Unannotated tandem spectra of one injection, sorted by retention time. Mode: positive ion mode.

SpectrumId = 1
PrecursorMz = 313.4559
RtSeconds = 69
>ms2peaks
101.077; 344
103.116; 260
109.115; 453
111.133; 355
123.164; 912
125.047; 411
171.100; 205
172.178; 502
199.924; 317
201.081; 156
212.941; 263
215.084; 211
223.115; 166
228.074; 827
229.084; 194
229.929; 517
238.866; 374
239.178; 1000
245.897; 318
250.278; 248
252.996; 491
253.278; 186
253.959; 390
266.003; 389
266.967; 235
267.165; 689
269.925; 352
270.975; 379
277.145; 252
278.740; 189
283.022; 235
294.303; 169
294.954; 457
295.291; 329
298.022; 421
311.022; 166

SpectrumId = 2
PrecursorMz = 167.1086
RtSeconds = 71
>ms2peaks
107.021; 667
118.271; 267
126.022; 1000

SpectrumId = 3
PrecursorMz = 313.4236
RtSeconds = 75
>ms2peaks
105.138; 567
123.076; 741
140.984; 446
158.897; 190
161.003; 234
179.084; 217
183.147; 326
192.053; 279
195.084; 278
208.088; 534
221.022; 178
227.142; 542
231.053; 653
239.119; 286
253.143; 351
253.897; 146
255.178; 174
257.234; 257
261.147; 287
265.860; 141
266.210; 136
267.086; 301
267.741; 136
277.188; 662
279.064; 189
280.897; 180
283.085; 187
293.959; 300
294.979; 1000
295.175; 296
295.840; 231
296.022; 167
296.277; 374
297.096; 565
297.341; 434
306.084; 305

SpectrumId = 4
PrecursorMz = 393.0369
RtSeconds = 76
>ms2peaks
113.034; 87
134.016; 74
149.032; 315
149.927; 136
166.993; 146
172.084; 49
203.085; 51
215.196; 78
217.073; 51
221.022; 53
223.053; 51
224.865; 50
229.116; 67
235.209; 50
251.115; 221
255.238; 55
259.957; 98
265.117; 56
266.204; 63
267.127; 306
268.139; 1000
269.181; 245
277.178; 73
278.836; 88
279.037; 138
279.899; 58
302.834; 87
309.110; 122
322.153; 66
335.182; 80
355.114; 113
372.119; 57
375.224; 229
376.147; 94
377.031; 130
390.697; 87

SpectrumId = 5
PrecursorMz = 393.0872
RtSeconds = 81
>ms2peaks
113.049; 96
134.122; 151
148.987; 496
166.982; 117
171.191; 84
173.053; 53
187.209; 92
206.178; 85
209.020; 78
211.108; 74
225.116; 91
240.147; 51
252.219; 59
253.059; 113
267.173; 312
268.146; 1000
269.174; 439
278.768; 117
279.078; 185
279.866; 69
280.121; 60
288.959; 49
289.991; 50
293.178; 47
309.231; 80
324.866; 81
330.079; 51
335.158; 153
347.797; 74
355.138; 54
363.199; 58
368.678; 74
373.178; 74
373.723; 57
376.199; 68
377.244; 73

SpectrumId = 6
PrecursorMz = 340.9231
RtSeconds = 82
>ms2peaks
102.053; 213
109.115; 276
124.991; 364
136.048; 287
139.022; 256
177.147; 299
204.979; 302
207.153; 197
216.115; 193
237.061; 263
237.804; 301
242.204; 387
247.223; 388
279.116; 270
281.022; 431
282.022; 179
285.240; 237
290.116; 468
294.834; 279
304.206; 358
312.155; 294
313.926; 411
318.071; 449
320.241; 749
321.135; 650
321.337; 250
322.216; 563
322.862; 260
323.102; 317
323.741; 262
324.115; 824
325.104; 1000
326.156; 792
326.310; 438
327.178; 295
337.897; 249

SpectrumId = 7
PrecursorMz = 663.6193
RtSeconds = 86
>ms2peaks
306.866; 40
413.334; 35
418.085; 66
435.116; 44
481.834; 44
495.280; 393
495.928; 42
496.269; 239
497.127; 45
497.403; 32
529.554; 46
551.275; 1000
552.288; 502
553.241; 45
558.241; 53
577.803; 28
578.805; 38
582.945; 49
598.906; 50
599.702; 52
604.835; 33
607.322; 793
607.631; 35
608.023; 49
608.318; 363
608.994; 46
616.241; 31
618.609; 56
618.744; 33
620.742; 34
623.398; 33
629.053; 43
632.903; 36
637.661; 30
644.560; 68
655.147; 30

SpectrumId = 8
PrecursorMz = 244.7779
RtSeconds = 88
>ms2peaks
120.071; 1000
121.042; 81
133.085; 377
152.022; 196
157.112; 207
167.022; 127
172.896; 70
173.118; 239
174.115; 312
181.082; 198
182.990; 172
185.208; 77
186.053; 137
187.084; 530
189.054; 174
199.020; 66
200.021; 173
207.990; 272
209.177; 177
215.048; 540
215.212; 154
216.147; 358
217.081; 193
219.022; 174
225.044; 213
226.764; 394
227.210; 94
233.866; 199

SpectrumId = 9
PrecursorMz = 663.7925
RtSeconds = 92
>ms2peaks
261.866; 36
285.334; 74
424.855; 42
436.479; 36
463.054; 50
487.678; 34
495.099; 236
495.997; 53
496.238; 115
497.177; 40
528.795; 44
537.962; 56
551.247; 895
552.238; 401
573.678; 40
576.053; 43
580.148; 42
592.898; 36
593.211; 67
601.722; 43
604.861; 46
607.346; 1000
607.597; 67
608.174; 92
608.420; 88
617.718; 38
619.026; 119
622.835; 69
623.959; 37
626.142; 41
644.026; 45
644.587; 50
645.051; 39
646.803; 44
647.086; 69
655.710; 41

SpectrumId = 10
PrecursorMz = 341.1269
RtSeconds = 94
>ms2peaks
110.939; 639
123.022; 257
135.053; 379
136.022; 315
151.053; 271
193.021; 380
205.053; 246
209.085; 806
215.241; 322
239.181; 461
253.991; 377
265.259; 1000
276.803; 279
279.147; 371
280.050; 482
280.837; 438
291.116; 342
296.990; 257
297.928; 352
300.240; 370
312.097; 528
319.866; 536
321.146; 838
321.836; 567
322.290; 244
322.835; 245
323.053; 424
325.092; 702
326.053; 311
331.053; 323
337.054; 525
338.690; 520
338.842; 234

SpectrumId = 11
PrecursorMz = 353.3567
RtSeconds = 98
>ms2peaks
128.990; 373
166.021; 265
189.178; 225
193.088; 272
214.984; 772
216.928; 497
227.147; 332
242.741; 210
253.200; 554
266.991; 284
284.973; 474
290.946; 260
307.108; 1000
307.897; 252
317.271; 214
323.959; 186
326.116; 713
330.805; 280
331.180; 231
332.148; 573
332.836; 257
333.834; 362
334.099; 975
334.919; 290
335.218; 336
336.001; 995
336.237; 362

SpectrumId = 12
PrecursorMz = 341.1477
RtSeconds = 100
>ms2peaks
111.119; 514
121.115; 182
131.052; 240
149.085; 194
167.209; 220
181.084; 209
191.152; 305
217.928; 180
224.897; 537
227.990; 267
230.227; 270
235.959; 265
239.104; 297
247.090; 222
252.991; 429
257.053; 229
265.213; 989
279.084; 250
285.130; 757
293.084; 209
295.147; 235
295.990; 405
301.961; 247
305.236; 188
313.960; 229
316.959; 232
318.272; 350
319.024; 343
320.969; 252
321.252; 284
322.118; 931
323.009; 1000
323.233; 586
324.034; 302
325.107; 535
325.373; 273

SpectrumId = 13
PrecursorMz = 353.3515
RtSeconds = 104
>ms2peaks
162.928; 120
165.101; 193
175.868; 109
197.960; 226
205.116; 117
214.862; 609
216.872; 135
222.038; 136
240.240; 101
251.991; 117
258.928; 174
268.993; 230
275.834; 218
278.897; 137
284.957; 368
289.928; 503
295.798; 152
304.022; 177
307.129; 365
308.085; 580
308.865; 111
312.116; 151
321.045; 320
328.336; 113
331.938; 207
333.314; 163
334.040; 1000
334.277; 130
335.081; 465
335.239; 240
336.134; 387
337.174; 118
338.865; 124

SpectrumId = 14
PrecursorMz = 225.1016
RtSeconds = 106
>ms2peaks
137.178; 334
146.897; 209
147.092; 145
150.969; 165
161.084; 410
163.022; 182
164.959; 1000
179.115; 337
180.175; 35
195.082; 72
199.926; 101
200.862; 592
203.178; 144
205.145; 143
206.146; 288
207.007; 938
207.865; 504
208.152; 330

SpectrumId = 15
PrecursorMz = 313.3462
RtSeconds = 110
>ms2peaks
113.053; 189
123.106; 1000
133.084; 300
133.960; 149
163.116; 223
167.084; 199
170.866; 420
172.223; 251
183.022; 296
187.116; 133
192.002; 273
196.177; 156
203.147; 271
214.209; 400
218.959; 129
219.250; 167
220.147; 175
221.272; 155
229.929; 136
231.032; 225
238.965; 321
239.165; 174
248.991; 189
251.928; 345
253.084; 161
257.164; 634
263.959; 130
267.001; 477
267.240; 432
268.305; 278
269.022; 550
269.225; 184
295.367; 385
296.319; 335
297.124; 282
309.741; 366

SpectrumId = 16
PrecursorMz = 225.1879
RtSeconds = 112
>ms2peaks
151.079; 54
163.053; 123
164.085; 303
164.834; 337
165.096; 457
169.116; 345
179.011; 352
181.116; 737
181.829; 51
187.021; 160
193.022; 315
202.866; 1000
204.797; 558
205.034; 785
205.959; 403
206.199; 51

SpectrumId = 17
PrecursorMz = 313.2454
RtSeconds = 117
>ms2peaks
103.057; 156
117.054; 108
123.138; 446
139.053; 175
144.020; 126
152.115; 167
159.116; 285
165.084; 199
167.140; 175
173.053; 140
186.896; 114
196.147; 114
201.053; 240
205.147; 260
225.146; 1000
227.056; 174
231.053; 198
238.084; 135
248.771; 114
248.984; 247
253.991; 203
254.802; 227
255.941; 377
257.137; 816
267.235; 225
269.054; 272
269.835; 300
275.178; 212
277.709; 187
290.716; 238
290.874; 185
295.226; 542
295.959; 284
296.322; 222
297.159; 527
299.929; 127

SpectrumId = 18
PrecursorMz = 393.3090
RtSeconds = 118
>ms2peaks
134.085; 62
151.022; 75
173.102; 185
176.147; 72
177.084; 144
181.928; 58
185.075; 143
199.023; 105
211.132; 170
213.959; 97
225.106; 117
227.104; 108
251.199; 66
267.122; 105
268.121; 1000
269.095; 354
269.898; 95
281.096; 83
282.741; 79
293.866; 62
336.175; 59
337.232; 64
346.803; 63
361.303; 65
363.209; 62
371.939; 76
372.091; 69
372.405; 56
374.180; 106
374.875; 60
375.308; 97
375.986; 223
376.272; 236
376.389; 84
377.269; 138
379.803; 129

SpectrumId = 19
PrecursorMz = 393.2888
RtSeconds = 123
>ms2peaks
134.132; 218
143.085; 77
149.018; 141
197.234; 66
199.121; 87
201.162; 71
211.172; 145
227.190; 139
237.230; 108
250.115; 70
251.272; 161
266.995; 167
267.144; 89
268.143; 1000
269.189; 435
279.831; 104
281.212; 183
291.110; 98
302.017; 127
309.160; 87
310.146; 246
312.084; 161
320.303; 70
321.071; 262
322.272; 96
323.078; 84
335.235; 279
335.362; 88
373.148; 86
373.774; 98
374.078; 87
375.312; 210
376.187; 194
376.841; 71
377.159; 116
387.991; 83

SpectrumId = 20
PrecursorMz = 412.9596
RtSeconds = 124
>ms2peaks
118.147; 289
149.127; 491
171.084; 448
268.178; 319
272.960; 345
275.178; 393
301.133; 1000
309.804; 402
322.241; 284
323.147; 318
326.053; 275
329.022; 469
329.218; 307
334.116; 305
338.113; 458
341.081; 285
362.084; 398
363.155; 329
367.929; 275
368.995; 306
370.948; 439
372.276; 270
373.959; 616
374.959; 254
379.774; 328
383.122; 620
383.991; 244
384.897; 367
393.224; 358
394.162; 741
395.304; 425
396.222; 309
396.678; 343
404.963; 307
406.084; 408
406.400; 385

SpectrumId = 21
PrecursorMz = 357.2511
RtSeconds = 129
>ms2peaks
116.991; 99
133.115; 170
135.122; 138
175.209; 186
222.897; 97
227.209; 89
229.178; 111
230.146; 103
231.136; 97
247.272; 96
247.935; 89
248.274; 96
250.996; 101
258.147; 314
265.195; 701
271.928; 170
277.046; 110
283.267; 183
292.851; 167
297.281; 274
298.987; 142
301.991; 96
313.030; 208
313.184; 182
314.053; 190
314.865; 236
320.928; 269
337.053; 102
337.299; 141
337.989; 135
339.254; 1000
340.850; 120
341.169; 435
342.977; 224
353.845; 152
355.241; 152

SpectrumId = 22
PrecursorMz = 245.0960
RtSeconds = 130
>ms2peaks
102.142; 39
118.928; 177
120.082; 597
121.105; 555
130.991; 427
145.076; 390
154.048; 330
161.210; 217
182.957; 101
183.928; 871
185.146; 104
186.060; 299
186.223; 265
188.114; 159
189.084; 604
201.052; 115
207.074; 537
209.082; 117
215.108; 1000
217.029; 452
217.955; 51
224.904; 309
225.165; 480
226.233; 463
226.959; 558
227.169; 27
228.866; 333

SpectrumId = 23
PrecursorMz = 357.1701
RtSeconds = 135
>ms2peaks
132.084; 62
132.929; 94
138.085; 92
143.140; 170
149.085; 98
152.111; 84
171.991; 141
189.049; 121
190.772; 163
193.084; 79
197.084; 103
216.084; 146
230.075; 133
247.241; 91
248.204; 225
251.991; 152
254.073; 140
265.146; 583
269.121; 118
274.022; 91
283.238; 156
309.304; 75
311.086; 111
313.033; 109
313.772; 107
319.084; 158
333.678; 83
335.195; 174
337.080; 277
337.416; 223
338.235; 262
339.283; 1000
340.049; 162
340.282; 86
355.341; 121

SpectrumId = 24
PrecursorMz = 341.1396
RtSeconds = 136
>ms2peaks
109.065; 490
113.053; 324
121.053; 180
123.163; 533
127.115; 461
135.165; 478
136.988; 158
151.115; 249
163.115; 403
191.896; 173
206.053; 243
211.147; 411
231.053; 219
246.210; 268
256.990; 327
263.928; 201
265.303; 771
266.147; 260
272.929; 876
273.136; 179
277.095; 340
282.169; 648
283.147; 290
284.272; 275
285.307; 227
294.178; 360
295.927; 335
296.244; 395
296.804; 565
297.184; 518
306.834; 227
310.990; 886
311.896; 174
319.906; 241
322.009; 584
323.140; 1000

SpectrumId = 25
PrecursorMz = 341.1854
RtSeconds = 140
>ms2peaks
108.928; 508
123.056; 490
129.055; 208
133.020; 308
151.022; 293
163.087; 604
171.084; 507
185.147; 213
199.022; 365
205.084; 269
217.755; 438
231.084; 415
244.053; 309
246.213; 518
247.147; 283
248.772; 300
265.022; 938
272.297; 1000
277.303; 537
278.084; 302
278.991; 479
279.847; 252
280.887; 223
282.835; 323
285.334; 312
294.834; 248
297.803; 211
298.089; 252
317.772; 292
320.835; 254
321.088; 392
322.153; 325
322.343; 644
324.113; 344
326.056; 390
332.990; 217

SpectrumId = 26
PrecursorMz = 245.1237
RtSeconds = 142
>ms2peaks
100.023; 70
107.115; 244
119.084; 215
125.084; 144
128.019; 82
133.081; 56
136.083; 73
149.083; 293
155.116; 211
168.990; 152
172.991; 169
189.053; 333
194.928; 307
201.145; 69
203.807; 117
203.989; 397
207.084; 139
211.085; 96
215.003; 688
222.084; 207
224.824; 16
225.085; 130
225.959; 445
227.031; 1000
242.990; 610

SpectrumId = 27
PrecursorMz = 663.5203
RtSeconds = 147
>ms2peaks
336.116; 37
337.366; 35
364.897; 50
365.928; 57
386.212; 36
395.241; 43
495.236; 327
496.270; 440
505.866; 36
512.491; 41
543.035; 91
551.244; 566
552.253; 230
553.217; 61
555.022; 82
566.135; 85
573.932; 35
577.834; 41
580.335; 42
588.897; 49
589.709; 41
598.709; 36
599.911; 60
600.678; 44
601.849; 62
602.337; 51
607.260; 1000
608.288; 446
608.650; 45
617.615; 94
627.617; 36
628.272; 60
640.701; 41
644.148; 49
644.725; 112
646.772; 90

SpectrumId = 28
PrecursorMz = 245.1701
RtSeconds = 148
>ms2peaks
120.087; 573
131.073; 20
151.113; 90
155.051; 104
160.960; 187
175.149; 542
184.136; 112
185.178; 292
186.156; 591
187.052; 183
190.114; 96
199.052; 211
200.177; 89
201.004; 685
201.240; 674
203.114; 123
215.028; 1000
217.053; 336
219.803; 160
221.959; 136
225.069; 780
225.260; 62
226.021; 258
226.229; 25
226.888; 392
227.136; 341
227.954; 496
229.082; 86

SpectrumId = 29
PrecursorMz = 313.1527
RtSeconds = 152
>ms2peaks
109.068; 703
119.115; 223
123.147; 215
133.178; 463
144.928; 288
151.100; 520
170.991; 435
173.115; 295
191.023; 352
195.959; 262
203.024; 310
209.053; 380
221.032; 629
222.990; 436
225.054; 263
227.179; 427
228.241; 498
237.202; 376
240.182; 286
240.897; 252
242.990; 237
249.147; 240
252.054; 223
253.055; 914
257.319; 781
266.116; 217
269.990; 340
275.834; 257
278.838; 445
283.768; 312
293.094; 1000
294.366; 246
294.991; 578
296.147; 628
297.124; 400
308.303; 240

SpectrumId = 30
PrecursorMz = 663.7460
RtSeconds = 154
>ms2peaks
360.865; 36
477.899; 33
495.219; 300
496.217; 146
497.255; 41
534.147; 53
549.709; 34
550.709; 38
551.269; 1000
552.319; 368
553.264; 63
556.241; 44
563.516; 36
565.834; 35
573.923; 86
578.928; 60
588.084; 53
599.817; 67
599.999; 37
600.951; 88
601.828; 41
603.856; 61
606.918; 82
607.377; 666
608.240; 321
610.115; 89
615.937; 37
617.809; 92
626.646; 38
627.991; 43
629.023; 43
630.741; 60
637.210; 63
645.733; 90
646.628; 51
647.494; 45

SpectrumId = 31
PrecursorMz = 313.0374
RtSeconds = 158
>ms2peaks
109.124; 443
116.990; 192
133.052; 402
148.990; 181
177.209; 606
184.001; 440
191.084; 382
196.022; 133
205.089; 407
210.833; 160
219.271; 331
225.115; 146
228.116; 297
232.022; 233
236.084; 184
238.991; 504
240.241; 281
248.990; 354
253.082; 657
253.950; 270
257.120; 311
264.709; 224
267.132; 984
268.198; 296
277.177; 183
283.908; 172
285.149; 448
286.053; 150
291.709; 162
293.079; 591
293.864; 343
295.223; 1000
296.119; 702
296.979; 621
297.175; 650
298.082; 200

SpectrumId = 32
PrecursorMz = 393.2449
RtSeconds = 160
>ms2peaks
149.014; 193
155.085; 78
167.978; 49
199.073; 87
211.050; 50
227.056; 86
249.170; 77
251.159; 148
259.171; 131
260.116; 83
263.084; 131
265.188; 233
267.090; 387
268.141; 1000
269.147; 221
270.147; 59
279.095; 80
282.084; 51
297.133; 95
305.147; 49
307.147; 64
309.162; 124
317.931; 65
319.116; 60
323.178; 106
335.203; 80
355.117; 71
370.803; 96
371.428; 58
373.682; 97
375.112; 287
375.413; 115
376.301; 223
377.273; 307
379.212; 82
387.122; 85

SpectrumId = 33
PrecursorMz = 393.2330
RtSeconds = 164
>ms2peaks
135.053; 101
145.048; 75
148.999; 163
173.064; 63
177.029; 111
195.100; 125
199.082; 156
210.914; 85
213.178; 89
223.014; 102
224.993; 61
239.084; 96
250.067; 79
263.110; 149
267.175; 107
268.119; 1000
277.242; 70
278.954; 122
279.133; 67
282.244; 80
282.803; 70
283.319; 99
285.961; 78
307.960; 81
313.335; 62
335.092; 144
335.323; 75
346.929; 119
363.241; 72
366.143; 147
372.210; 89
374.288; 93
375.098; 70
376.196; 241
377.209; 76
379.327; 97

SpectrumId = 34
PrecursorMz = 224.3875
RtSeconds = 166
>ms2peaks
107.069; 506
119.147; 456
124.085; 238
131.021; 104
164.146; 459
165.084; 422
178.025; 729
179.053; 696
194.988; 215
200.836; 416
203.023; 377
204.053; 507
204.943; 1000
206.116; 229
207.128; 380

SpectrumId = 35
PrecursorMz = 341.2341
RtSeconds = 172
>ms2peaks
111.092; 579
135.116; 198
137.177; 230
149.147; 221
151.022; 341
156.116; 390
173.209; 356
176.928; 666
184.991; 197
203.022; 333
211.084; 494
223.147; 389
227.123; 222
229.084; 246
231.190; 219
236.022; 187
239.135; 258
248.116; 285
254.006; 688
265.178; 363
279.897; 593
282.116; 337
283.959; 607
285.272; 204
287.984; 439
294.886; 182
295.866; 271
296.272; 725
297.181; 396
305.084; 311
311.108; 1000
321.979; 636
322.251; 865
322.991; 287
323.990; 832
337.159; 258

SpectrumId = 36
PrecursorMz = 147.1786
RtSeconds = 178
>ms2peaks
128.980; 1000

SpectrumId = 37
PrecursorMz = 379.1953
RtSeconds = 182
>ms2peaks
158.116; 176
159.116; 351
171.025; 303
185.024; 260
187.036; 195
195.132; 674
208.147; 258
211.868; 226
239.153; 183
250.017; 258
251.013; 222
252.087; 971
253.220; 1000
260.116; 380
267.991; 245
274.147; 192
293.305; 323
294.160; 279
296.272; 363
322.028; 348
332.088; 617
332.909; 212
334.111; 475
334.241; 211
335.034; 285
340.803; 203
350.799; 279
358.681; 223
360.288; 269
360.867; 178
361.139; 377
361.363; 277
361.858; 415
362.211; 399
363.217; 303
368.365; 403

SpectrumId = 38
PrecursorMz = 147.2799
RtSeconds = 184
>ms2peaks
128.902; 1000
129.045; 843
129.802; 698

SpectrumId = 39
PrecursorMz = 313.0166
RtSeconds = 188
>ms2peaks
105.019; 64
117.096; 78
133.058; 349
139.053; 65
145.043; 440
150.960; 121
157.115; 80
162.935; 75
175.041; 94
177.001; 1000
188.042; 637
197.053; 125
199.957; 153
215.127; 227
219.086; 62
227.143; 189
228.141; 150
235.916; 270
240.022; 91
242.115; 61
251.150; 81
252.161; 113
254.959; 60
255.970; 94
257.117; 229
261.774; 103
265.834; 64
267.186; 180
271.115; 90
281.055; 114
285.272; 72
294.832; 67
295.146; 162
295.961; 158
297.120; 185
297.280; 107

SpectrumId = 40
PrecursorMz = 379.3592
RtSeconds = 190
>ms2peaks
145.147; 371
159.089; 364
170.993; 231
173.115; 205
193.022; 206
197.068; 180
202.241; 221
213.147; 484
213.959; 352
223.086; 259
250.010; 239
252.178; 180
253.151; 317
254.772; 184
262.865; 317
277.990; 182
293.993; 187
299.960; 181
302.991; 191
310.897; 365
315.125; 186
316.127; 267
317.106; 245
318.868; 239
322.082; 327
334.109; 1000
334.865; 276
348.928; 273
356.933; 243
358.852; 367
359.892; 210
360.141; 248
361.084; 453
362.897; 325
363.336; 301
365.866; 233

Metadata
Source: Fungi
MS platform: amaZon X
Preparation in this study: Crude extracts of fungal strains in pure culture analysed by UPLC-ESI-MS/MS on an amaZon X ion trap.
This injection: material: crude extract of pure fungal culture; method: UPLC-ESI-MS/MS, amaZon X; setting: root endosphere isolate
Dataset: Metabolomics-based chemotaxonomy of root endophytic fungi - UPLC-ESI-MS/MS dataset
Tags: Endophytes, Fungi
Accession: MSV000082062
